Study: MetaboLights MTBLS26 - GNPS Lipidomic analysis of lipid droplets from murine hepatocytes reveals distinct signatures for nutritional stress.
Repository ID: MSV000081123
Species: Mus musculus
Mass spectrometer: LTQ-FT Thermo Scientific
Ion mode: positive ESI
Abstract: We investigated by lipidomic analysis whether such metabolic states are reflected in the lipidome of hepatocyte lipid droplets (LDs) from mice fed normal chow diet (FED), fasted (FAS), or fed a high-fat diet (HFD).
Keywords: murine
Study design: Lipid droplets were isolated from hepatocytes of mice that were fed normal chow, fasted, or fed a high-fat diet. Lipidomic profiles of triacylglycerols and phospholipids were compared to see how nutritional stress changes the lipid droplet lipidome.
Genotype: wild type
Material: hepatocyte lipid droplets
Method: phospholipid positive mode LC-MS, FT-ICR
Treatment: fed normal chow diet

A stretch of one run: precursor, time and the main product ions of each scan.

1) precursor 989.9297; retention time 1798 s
- 972.6805 ... 100
- 689.6140 ... 46
- 690.5814 ... 39
- 604.4361 ... 24
- 602.5199 ... 22
- 692.7050 ... 18
- 954.8205 ... 18
- 688.5997 ... 16
- 606.6008 ... 16
- 661.5684 ... 12
- 603.5390 ... 11
- 605.6106 ... 11
- 691.6620 ... 9
- 632.5799 ... 8
- 687.6826 ... 8
- 660.7265 ... 5
- 631.6192 ... 4
- 921.5907 ... 4

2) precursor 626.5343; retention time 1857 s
- 465.2794 ... 100
- 327.1573 ... 30
- 609.2538 ... 13
- 437.3062 ... 4

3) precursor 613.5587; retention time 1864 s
- 544.8367 ... 100
- 357.0937 ... 66
- 358.0154 ... 42
- 356.0646 ... 38
- 476.8115 ... 27
- 545.7729 ... 26
- 355.0352 ... 24
- 578.4883 ... 16
- 340.2990 ... 10
- 567.9486 ... 8
- 409.0660 ... 7
- 267.9585 ... 7
- 342.3236 ... 7
- 314.2697 ... 7
- 596.6342 ... 6
- 339.2660 ... 6
- 313.2262 ... 5
- 524.8347 ... 5

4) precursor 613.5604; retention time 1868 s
- 544.8038 ... 100
- 356.0589 ... 55
- 356.9517 ... 54
- 358.0118 ... 40
- 545.8459 ... 37
- 596.2061 ... 27
- 524.8656 ... 20
- 339.0437 ... 10
- 434.8098 ... 8
- 466.4963 ... 8
- 566.4074 ... 7
- 342.3176 ... 7
- 575.3136 ... 7
- 578.3771 ... 7
- 528.7762 ... 6
- 218.8230 ... 6
- 476.8144 ... 6
- 452.4064 ... 6

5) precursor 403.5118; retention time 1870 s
- 334.9551 ... 100
- 344.9554 ... 24
- 385.2630 ... 20
- 288.9196 ... 18
- 335.9637 ... 11
- 342.8445 ... 11
- 386.2077 ... 7
- 317.0154 ... 6
- 374.8173 ... 5
- 343.9076 ... 4
- 361.0090 ... 4
- 293.1419 ... 4
- 238.9498 ... 4
- 318.0484 ... 3
- 311.3199 ... 3

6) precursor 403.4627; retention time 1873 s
- 334.9622 ... 100
- 344.8594 ... 48
- 385.3039 ... 43
- 329.0126 ... 27
- 289.0088 ... 26
- 342.9734 ... 23
- 361.8389 ... 23
- 358.2697 ... 14
- 304.8541 ... 7
- 360.7820 ... 6
- 254.8182 ... 3
- 259.1818 ... 3
- 337.2727 ... 3

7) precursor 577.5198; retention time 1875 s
- 265.3172 ... 100
- 508.8252 ... 40
- 239.2574 ... 27
- 221.2178 ... 19
- 313.2935 ... 15
- 414.9442 ... 14
- 149.1242 ... 13
- 321.3084 ... 10
- 503.5466 ... 10
- 355.0648 ... 8
- 530.9228 ... 7
- 139.0330 ... 6
- 489.2406 ... 6
- 417.3679 ... 6
- 339.7899 ... 5

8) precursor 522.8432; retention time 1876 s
- 454.8196 ... 100
- 481.9090 ... 27
- 505.9480 ... 17
- 476.9551 ... 14
- 267.0859 ... 12
- 365.1417 ... 6
- 163.1304 ... 6
- 310.9487 ... 6
- 498.9647 ... 5
- 335.3230 ... 5
- 298.3091 ... 5
- 207.2206 ... 4

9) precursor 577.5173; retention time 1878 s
- 265.2481 ... 100
- 508.8720 ... 41
- 239.1567 ... 31
- 321.3074 ... 29
- 414.9306 ... 22
- 247.2550 ... 19
- 313.2880 ... 17
- 221.0086 ... 16
- 355.0757 ... 10
- 542.9277 ... 8
- 165.1781 ... 6
- 503.2790 ... 6
- 503.9145 ... 6
- 510.0008 ... 6
- 521.7162 ... 6
- 401.0065 ... 6
- 237.1901 ... 6
- 201.1387 ... 5

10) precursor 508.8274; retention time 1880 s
- 440.8149 ... 100
- 346.7635 ... 14
- 499.7913 ... 12
- 473.3247 ... 12
- 463.8596 ... 9
- 490.4958 ... 9
- 252.9645 ... 8
- 492.1261 ... 8
- 472.4052 ... 7
- 280.3101 ... 7
- 491.3204 ... 7
- 283.0533 ... 7
- 136.8182 ... 3
- 455.0909 ... 3
- 283.9091 ... 3
- 489.0909 ... 3

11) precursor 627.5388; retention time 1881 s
- 466.4247 ... 100
- 465.2969 ... 29
- 558.8226 ... 22
- 327.1876 ... 19
- 328.2697 ... 16
- 610.3480 ... 13
- 355.0812 ... 5
- 468.5224 ... 4

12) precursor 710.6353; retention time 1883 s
- 437.3364 ... 100
- 411.3994 ... 47
- 577.4288 ... 46
- 439.2925 ... 36
- 549.4844 ... 28
- 465.2049 ... 13
- 580.6807 ... 7
- 692.7512 ... 6
- 693.8178 ... 5
- 438.3406 ... 5
- 566.5917 ... 4
- 575.8151 ... 4
- 435.3185 ... 4

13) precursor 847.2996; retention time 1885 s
- 575.5627 ... 100
- 573.4949 ... 97
- 829.5370 ... 92
- 549.4982 ... 36
- 778.5482 ... 31
- 786.8514 ... 28
- 547.5983 ... 21
- 577.7046 ... 17
- 601.6413 ... 17
- 811.6365 ... 10
- 311.3625 ... 10
- 548.9559 ... 8
- 703.8619 ... 8
- 779.9633 ... 7
- 505.3122 ... 6
- 690.7799 ... 5
- 222.2231 ... 5

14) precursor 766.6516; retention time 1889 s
- 493.3689 ... 100
- 467.3089 ... 73
- 577.3992 ... 34
- 749.3754 ... 5
- 698.7144 ... 3

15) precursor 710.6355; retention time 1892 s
- 437.3300 ... 100
- 411.3307 ... 61
- 577.4320 ... 46
- 549.3143 ... 45
- 439.3794 ... 42
- 551.3748 ... 11
- 545.0830 ... 8
- 465.3403 ... 8
- 693.7220 ... 8
- 591.3994 ... 7
- 642.9193 ... 6
- 673.4498 ... 6
- 467.4439 ... 6
- 663.6819 ... 5
- 566.6839 ... 4
- 675.5851 ... 4
- 580.7770 ... 4
- 657.8563 ... 3

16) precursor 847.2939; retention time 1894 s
- 573.4182 ... 100
- 575.5289 ... 85
- 778.5702 ... 39
- 829.5023 ... 37
- 547.6807 ... 26
- 549.4267 ... 26
- 830.1357 ... 19
- 811.9083 ... 12
- 788.0082 ... 12
- 577.5585 ... 12
- 601.4680 ... 10
- 779.8566 ... 9
- 813.1818 ... 3

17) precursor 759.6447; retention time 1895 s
- 503.8672 ... 100
- 282.0706 ... 97
- 281.0727 ... 94
- 430.1552 ... 53
- 690.7077 ... 46
- 341.0090 ... 17
- 729.5460 ... 16
- 370.1417 ... 13
- 265.0474 ... 12
- 342.2260 ... 9
- 249.0842 ... 7
- 326.0448 ... 6
- 356.3636 ... 4
- 741.8182 ... 4
- 221.1818 ... 4
- 714.7273 ... 3
- 580.8182 ... 3
- 355.0909 ... 3

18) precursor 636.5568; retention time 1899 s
- 601.6401 ... 100
- 619.3948 ... 85
- 568.8188 ... 29
- 339.3391 ... 20
- 506.8169 ... 13
- 460.8661 ... 12
- 462.6795 ... 10
- 337.0361 ... 9
- 550.9647 ... 9
- 451.3250 ... 9
- 615.6899 ... 9
- 353.3169 ... 8
- 500.6897 ... 8
- 491.2335 ... 8
- 365.4121 ... 7
- 490.6811 ... 7
- 589.5455 ... 6
- 363.1818 ... 4

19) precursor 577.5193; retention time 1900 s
- 265.2338 ... 100
- 239.0270 ... 37
- 503.4071 ... 27
- 313.3019 ... 25
- 221.1038 ... 18
- 151.1576 ... 15
- 321.2887 ... 12
- 566.4088 ... 12
- 489.1256 ... 9
- 508.8450 ... 8
- 430.7224 ... 7
- 191.2301 ... 7
- 493.1840 ... 6
- 355.3127 ... 5
- 417.3104 ... 4
- 415.0519 ... 4
- 311.3262 ... 4

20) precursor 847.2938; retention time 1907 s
- 573.4778 ... 100
- 575.4600 ... 48
- 577.5554 ... 41
- 549.4352 ... 41
- 829.9388 ... 19
- 779.1037 ... 18
- 547.4475 ... 16
- 700.9955 ... 13
- 779.9542 ... 9
- 705.2728 ... 4
- 764.7273 ... 4
- 752.8182 ... 4
- 702.9091 ... 3

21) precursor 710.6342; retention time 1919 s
- 437.3596 ... 100
- 577.5745 ... 52
- 439.3388 ... 38
- 549.5327 ... 35
- 411.3567 ... 28
- 465.2870 ... 20
- 642.9260 ... 11
- 550.7109 ... 7
- 693.5519 ... 7
- 687.8040 ... 6
- 651.0018 ... 6
- 551.2641 ... 4
- 605.4066 ... 3

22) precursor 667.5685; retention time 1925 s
- 368.2843 ... 100
- 367.2057 ... 57
- 369.2713 ... 36
- 632.7596 ... 34
- 507.1893 ... 27
- 370.3235 ... 22
- 650.6581 ... 22
- 650.1013 ... 16
- 607.5854 ... 12
- 330.8645 ... 9
- 598.6691 ... 9
- 294.7672 ... 9
- 620.9993 ... 6
- 466.8182 ... 5
- 576.4545 ... 4
- 494.2727 ... 4
- 505.9091 ... 4
- 493.0000 ... 4

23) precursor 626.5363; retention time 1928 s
- 465.3632 ... 100
- 327.2562 ... 25
- 609.4308 ... 12
- 353.2396 ... 4
- 355.1710 ... 4

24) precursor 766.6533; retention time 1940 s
- 493.4029 ... 100
- 467.2672 ... 72
- 577.4542 ... 26
- 465.3863 ... 6

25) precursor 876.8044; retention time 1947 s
- 577.4906 ... 100
- 603.6140 ... 60
- 859.6912 ... 37
- 820.9091 ... 3
- 605.5455 ... 3

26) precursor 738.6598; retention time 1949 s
- 465.3180 ... 100
- 439.3301 ... 76
- 577.3766 ... 69
- 467.4200 ... 21
- 721.5670 ... 12
- 549.3828 ... 3

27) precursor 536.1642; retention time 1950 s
- 518.7509 ... 100
- 280.9993 ... 62
- 502.8683 ... 48
- 221.2249 ... 5
- 518.0145 ... 4

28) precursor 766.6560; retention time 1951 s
- 493.3122 ... 100
- 467.3518 ... 73
- 577.4070 ... 34
- 749.6262 ... 4

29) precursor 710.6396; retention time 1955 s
- 437.4019 ... 100
- 411.3552 ... 64
- 577.7339 ... 48
- 549.4636 ... 43
- 439.3789 ... 21
- 465.2276 ... 19
- 577.1809 ... 17
- 436.8191 ... 11
- 693.4987 ... 9
- 558.3237 ... 5
- 643.2253 ... 4
- 692.0369 ... 4
- 518.7756 ... 3
- 642.4067 ... 3

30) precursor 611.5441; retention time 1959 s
- 356.0070 ... 100
- 355.0063 ... 82
- 371.9487 ... 11
- 576.5424 ... 8
- 593.9014 ... 7
- 281.0012 ... 6
- 282.1431 ... 6
- 266.9556 ... 5
- 370.9526 ... 4
- 577.9475 ... 4
- 221.1297 ... 4
- 268.0414 ... 4
- 222.0965 ... 3
- 592.9525 ... 3
- 490.2189 ... 3

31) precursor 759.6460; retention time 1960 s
- 281.1453 ... 100
- 282.1410 ... 79
- 430.1160 ... 69
- 503.9425 ... 57
- 691.6865 ... 27
- 742.6914 ... 21
- 428.9142 ... 20
- 356.1033 ... 15
- 342.0473 ... 13
- 341.2185 ... 11
- 643.1339 ... 10
- 503.2236 ... 8
- 701.1298 ... 8
- 221.9558 ... 8
- 712.8182 ... 4
- 415.9091 ... 4
- 622.9091 ... 4
- 437.0909 ... 4

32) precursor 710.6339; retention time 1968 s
- 437.3752 ... 100
- 411.3787 ... 54
- 577.5745 ... 35
- 439.3733 ... 27
- 465.4009 ... 19
- 549.7889 ... 11
- 549.2424 ... 10
- 467.2277 ... 9
- 657.4559 ... 6
- 237.2306 ... 4
- 395.2374 ... 3

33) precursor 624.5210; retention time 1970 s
- 463.3203 ... 100
- 327.1995 ... 35
- 607.4802 ... 10
- 263.1411 ... 7

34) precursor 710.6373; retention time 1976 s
- 437.2453 ... 100
- 577.5585 ... 58
- 411.1548 ... 51
- 549.4847 ... 49
- 439.3268 ... 37
- 693.3917 ... 33
- 465.3294 ... 25
- 641.8134 ... 9
- 548.8739 ... 5
- 397.2180 ... 5
- 674.9520 ... 4

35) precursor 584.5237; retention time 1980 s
- 285.2257 ... 100
- 311.1605 ... 83
- 516.7929 ... 60
- 423.4032 ... 45
- 465.4366 ... 43
- 515.8658 ... 32
- 567.3114 ... 31
- 503.0060 ... 25
- 313.3683 ... 22
- 383.4477 ... 22
- 568.2241 ... 21
- 439.0161 ... 19
- 563.6830 ... 17
- 367.1298 ... 17
- 227.0566 ... 13
- 409.3268 ... 12
- 437.4063 ... 12
- 229.1818 ... 7

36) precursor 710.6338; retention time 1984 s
- 437.3415 ... 100
- 577.4444 ... 50
- 411.3322 ... 48
- 549.4792 ... 43
- 439.4206 ... 40
- 465.3896 ... 17
- 642.8516 ... 10
- 409.3034 ... 4
- 693.4977 ... 4
- 323.2242 ... 3

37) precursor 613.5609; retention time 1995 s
- 358.0557 ... 100
- 357.0494 ... 94
- 356.0996 ... 73
- 595.7457 ... 30
- 354.8829 ... 25
- 313.1380 ... 15
- 544.9058 ... 15
- 466.3235 ... 13
- 339.2516 ... 13
- 596.5100 ... 11
- 340.2197 ... 10
- 545.8228 ... 10
- 578.4506 ... 9
- 283.0893 ... 9
- 374.0800 ... 8
- 341.3153 ... 8
- 315.1435 ... 6
- 505.9651 ... 5

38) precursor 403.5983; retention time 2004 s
- 334.8929 ... 100
- 385.2737 ... 69
- 356.9149 ... 40
- 335.9203 ... 25
- 258.2372 ... 15
- 250.8186 ... 13
- 356.4124 ... 13
- 385.8904 ... 11
- 386.4090 ... 10
- 269.0925 ... 8
- 343.0501 ... 8
- 361.1468 ... 7
- 189.0525 ... 6
- 243.8671 ... 6
- 309.1433 ... 6
- 227.0000 ... 4
- 205.1818 ... 4

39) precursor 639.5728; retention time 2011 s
- 341.3505 ... 100
- 622.1070 ... 85
- 342.2773 ... 57
- 339.2132 ... 52
- 492.6921 ... 51
- 365.1698 ... 25
- 314.2733 ... 21
- 570.9998 ... 21
- 510.4096 ... 20
- 478.2284 ... 15
- 473.6918 ... 13
- 424.3183 ... 13
- 340.4153 ... 12
- 512.4545 ... 7
- 367.2727 ... 6
- 557.5455 ... 6
- 571.6364 ... 6
- 576.3636 ... 6

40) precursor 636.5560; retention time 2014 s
- 601.6566 ... 100
- 619.4543 ... 35
- 627.3485 ... 24
- 605.8582 ... 10
- 365.3636 ... 3

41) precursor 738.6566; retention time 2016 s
- 465.2963 ... 100
- 439.3501 ... 55
- 577.4150 ... 44
- 467.3532 ... 11
- 549.5218 ... 7
- 721.7229 ... 7
- 721.1880 ... 5

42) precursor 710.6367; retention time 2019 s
- 437.2757 ... 100
- 439.5287 ... 33
- 577.5372 ... 32
- 411.4151 ... 32
- 549.4354 ... 31
- 496.0867 ... 5
- 692.9503 ... 4
- 642.8613 ... 3

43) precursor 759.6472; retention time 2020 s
- 282.0451 ... 100
- 281.1224 ... 91
- 503.0469 ... 62
- 503.9547 ... 37
- 341.0515 ... 24
- 691.5962 ... 22
- 342.0390 ... 21
- 430.0911 ... 20
- 415.9986 ... 20
- 299.7620 ... 15
- 429.1343 ... 13
- 651.4107 ... 10
- 581.5865 ... 8
- 248.9501 ... 7
- 540.7719 ... 7
- 444.9566 ... 7
- 492.6722 ... 7
- 328.3126 ... 7

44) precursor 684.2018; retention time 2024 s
- 428.9340 ... 100
- 340.9753 ... 32
- 355.1352 ... 25
- 666.6352 ... 5
- 650.6918 ... 4
- 221.1170 ... 4
- 266.9010 ... 3
- 615.7946 ... 3

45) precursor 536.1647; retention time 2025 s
- 518.7496 ... 100
- 280.9910 ... 63
- 502.8627 ... 35
- 221.1660 ... 6

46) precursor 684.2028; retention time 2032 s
- 428.9438 ... 100
- 340.9224 ... 34
- 354.9881 ... 21
- 384.1874 ... 3

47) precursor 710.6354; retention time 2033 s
- 437.2589 ... 100
- 411.2448 ... 40
- 439.3627 ... 39
- 549.2928 ... 33
- 577.4980 ... 32
- 605.5242 ... 9
- 465.3739 ... 8
- 693.4661 ... 6
- 563.4943 ... 5
- 467.4188 ... 4
- 642.7712 ... 3

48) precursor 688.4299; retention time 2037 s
- 431.1222 ... 100
- 433.0253 ... 49
- 342.8893 ... 44
- 641.8190 ... 27
- 619.8118 ... 25
- 620.5533 ... 23
- 341.9968 ... 22
- 431.8692 ... 17
- 522.0406 ... 11
- 535.8621 ... 11
- 358.9091 ... 8
- 430.1818 ... 7
- 355.0909 ... 7
- 287.1818 ... 6
- 345.0000 ... 6
- 606.0000 ... 6
- 600.9091 ... 5
- 644.8182 ... 5

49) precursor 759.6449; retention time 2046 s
- 281.0023 ... 100
- 503.0015 ... 57
- 282.0549 ... 42
- 503.9517 ... 39
- 221.2129 ... 32
- 298.7730 ... 24
- 341.0424 ... 19
- 428.9205 ... 15
- 517.8179 ... 12
- 435.3633 ... 11
- 305.0436 ... 10
- 415.1377 ... 8
- 326.8705 ... 7
- 430.2346 ... 7
- 742.4546 ... 5
- 674.6364 ... 4
- 690.6364 ... 3

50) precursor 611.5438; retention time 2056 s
- 355.9984 ... 100
- 354.9730 ... 68
- 576.4524 ... 11
- 221.0897 ... 10
- 281.1198 ... 9
- 594.2806 ... 6
- 577.8119 ... 5
- 282.2024 ... 5
- 267.0915 ... 4
- 222.0851 ... 3
- 268.0278 ... 3
- 416.0405 ... 3

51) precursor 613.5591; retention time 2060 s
- 358.0226 ... 100
- 356.9549 ... 69
- 356.0992 ... 51
- 314.3344 ... 32
- 546.0222 ... 17
- 596.4818 ... 16
- 355.1141 ... 15
- 313.3781 ... 15
- 374.0134 ... 13
- 340.1545 ... 11
- 544.8430 ... 11
- 452.2347 ... 11
- 578.6264 ... 11
- 284.1837 ... 9
- 595.3499 ... 9
- 436.8206 ... 8
- 451.4114 ... 8
- 339.3169 ... 7

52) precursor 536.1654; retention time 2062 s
- 518.7803 ... 100
- 281.0072 ... 63
- 502.8425 ... 42
- 298.6898 ... 5
- 518.1343 ... 4

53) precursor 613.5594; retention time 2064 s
- 358.0406 ... 100
- 355.9937 ... 93
- 357.0503 ... 70
- 596.4102 ... 21
- 544.7743 ... 20
- 314.3223 ... 16
- 342.3174 ... 15
- 283.1566 ... 12
- 578.6365 ... 12
- 595.3422 ... 11
- 355.0898 ... 11
- 340.2144 ... 10
- 268.9875 ... 10
- 494.3999 ... 9
- 282.0955 ... 9
- 466.4352 ... 9
- 224.0809 ... 7
- 221.1892 ... 7

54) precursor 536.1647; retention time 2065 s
- 518.7696 ... 100
- 281.1034 ... 57
- 502.8508 ... 41
- 221.0995 ... 4

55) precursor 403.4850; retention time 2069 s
- 334.8122 ... 100
- 356.8920 ... 31
- 385.3242 ... 29
- 342.8406 ... 17
- 386.1741 ... 12
- 253.0030 ... 11
- 250.8288 ... 8
- 305.2725 ... 7
- 321.0916 ... 6
- 394.7743 ... 5
- 374.7743 ... 5
- 384.7808 ... 4
- 285.7739 ... 4
- 328.8633 ... 4
- 189.1316 ... 4
- 318.6794 ... 4
- 343.9498 ... 3
- 307.3204 ... 3

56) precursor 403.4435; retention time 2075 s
- 334.8781 ... 100
- 385.1301 ... 29
- 356.9142 ... 26
- 386.2210 ... 20
- 342.9095 ... 15
- 339.8460 ... 14
- 329.0329 ... 14
- 345.0904 ... 13
- 320.8608 ... 11
- 368.0034 ... 8
- 227.1251 ... 8
- 284.1404 ... 7
- 180.2208 ... 6
- 263.1400 ... 6
- 266.9588 ... 5
- 253.2247 ... 5
- 264.8494 ... 5
- 358.8533 ... 4

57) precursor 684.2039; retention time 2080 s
- 428.9178 ... 100
- 340.9629 ... 34
- 355.0308 ... 19
- 410.1180 ... 4
- 666.1806 ... 4
- 409.3910 ... 4
- 221.1304 ... 4

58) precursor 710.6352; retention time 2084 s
- 437.3648 ... 100
- 439.2852 ... 38
- 411.3812 ... 33
- 577.6265 ... 24
- 549.5912 ... 18
- 580.2225 ... 3
- 642.7794 ... 3

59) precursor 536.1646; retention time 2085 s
- 518.7833 ... 100
- 280.9980 ... 53
- 502.8313 ... 33
- 221.1385 ... 5
- 298.8175 ... 4

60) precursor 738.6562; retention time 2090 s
- 465.3796 ... 100
- 439.3443 ... 89
- 577.4380 ... 76
- 467.4554 ... 22
- 549.5235 ... 12
- 721.6340 ... 8
- 464.3826 ... 7
- 493.2978 ... 6
- 703.6005 ... 5
- 670.6997 ... 4
- 441.2830 ... 3
- 605.4406 ... 3

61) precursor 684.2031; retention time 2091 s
- 428.9410 ... 100
- 340.9886 ... 36
- 354.9777 ... 23
- 281.1169 ... 5
- 266.9756 ... 4
- 221.2391 ... 3

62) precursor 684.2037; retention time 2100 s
- 429.0320 ... 100
- 341.0629 ... 25
- 355.0569 ... 19
- 281.1608 ... 5
- 383.3510 ... 5
- 358.6629 ... 5
- 410.2130 ... 4
- 267.0636 ... 4
- 384.1454 ... 4
- 666.6421 ... 4
- 502.9933 ... 3

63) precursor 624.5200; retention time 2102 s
- 463.4108 ... 100
- 327.2275 ... 43
- 607.5175 ... 11
- 606.6831 ... 5
- 263.1699 ... 4
- 462.6601 ... 3
